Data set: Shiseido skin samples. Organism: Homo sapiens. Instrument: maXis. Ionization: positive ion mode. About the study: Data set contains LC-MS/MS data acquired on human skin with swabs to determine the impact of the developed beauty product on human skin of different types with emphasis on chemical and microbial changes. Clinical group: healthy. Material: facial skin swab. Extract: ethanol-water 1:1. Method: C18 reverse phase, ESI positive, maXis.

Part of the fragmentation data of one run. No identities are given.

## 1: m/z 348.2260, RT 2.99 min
mz,intensity
99.046,158
139.067,131
139.113,133
229.140,999
230.149,199
231.157,273
265.051,142
294.365,151
296.363,148
328.168,133

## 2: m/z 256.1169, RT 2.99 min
mz,intensity
95.047,984
136.928,456
162.041,617
192.133,566
196.956,433
199.928,580
222.128,940
236.948,999
251.071,683
252.957,676

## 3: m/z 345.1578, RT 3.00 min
mz,intensity
133.064,243
137.058,882
163.076,999
164.078,154
181.049,761
287.086,203
295.132,263
305.092,145
329.128,159
343.195,148

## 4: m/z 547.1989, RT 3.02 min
mz,intensity
131.000,766
165.085,674
235.004,932
285.193,741
293.128,716
299.115,749
395.984,658
426.101,999
433.682,907
523.814,683

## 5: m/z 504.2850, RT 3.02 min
mz,intensity
171.099,403
181.042,362
211.170,610
279.053,522
326.257,371
360.873,385
418.835,623
464.812,449
498.481,839
498.998,999

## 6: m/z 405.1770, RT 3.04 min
mz,intensity
167.071,996
168.001,369
168.066,324
183.081,436
193.084,999
243.971,338
312.078,366
323.100,373
355.156,542
387.186,450

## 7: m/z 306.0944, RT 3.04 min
mz,intensity
127.035,225
128.991,292
162.065,269
167.071,423
227.023,264
233.114,220
240.086,542
261.055,266
294.070,287
297.097,999

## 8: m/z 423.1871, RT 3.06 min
mz,intensity
163.079,207
167.069,999
168.071,140
237.111,359
297.094,136
355.150,243
355.185,140
387.195,136
405.191,516
406.193,147

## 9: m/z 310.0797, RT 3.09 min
mz,intensity
81.070,689
116.984,726
161.027,999
170.992,689
205.079,992
235.093,695
239.103,726
261.106,782
263.108,999
273.093,751

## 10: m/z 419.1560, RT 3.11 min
mz,intensity
133.083,309
167.071,440
205.083,585
217.084,342
315.084,357
330.111,999
331.112,295
383.152,862
401.161,859
402.162,370

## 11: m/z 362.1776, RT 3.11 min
mz,intensity
140.053,963
147.062,999
164.076,699
179.126,872
181.052,863
187.076,636
191.074,899
197.081,908
318.874,718
324.232,663

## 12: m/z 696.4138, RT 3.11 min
mz,intensity
124.046,880
143.081,830
234.154,762
269.251,720
460.935,694
539.000,762
549.168,999
605.859,720
608.258,804
639.546,728
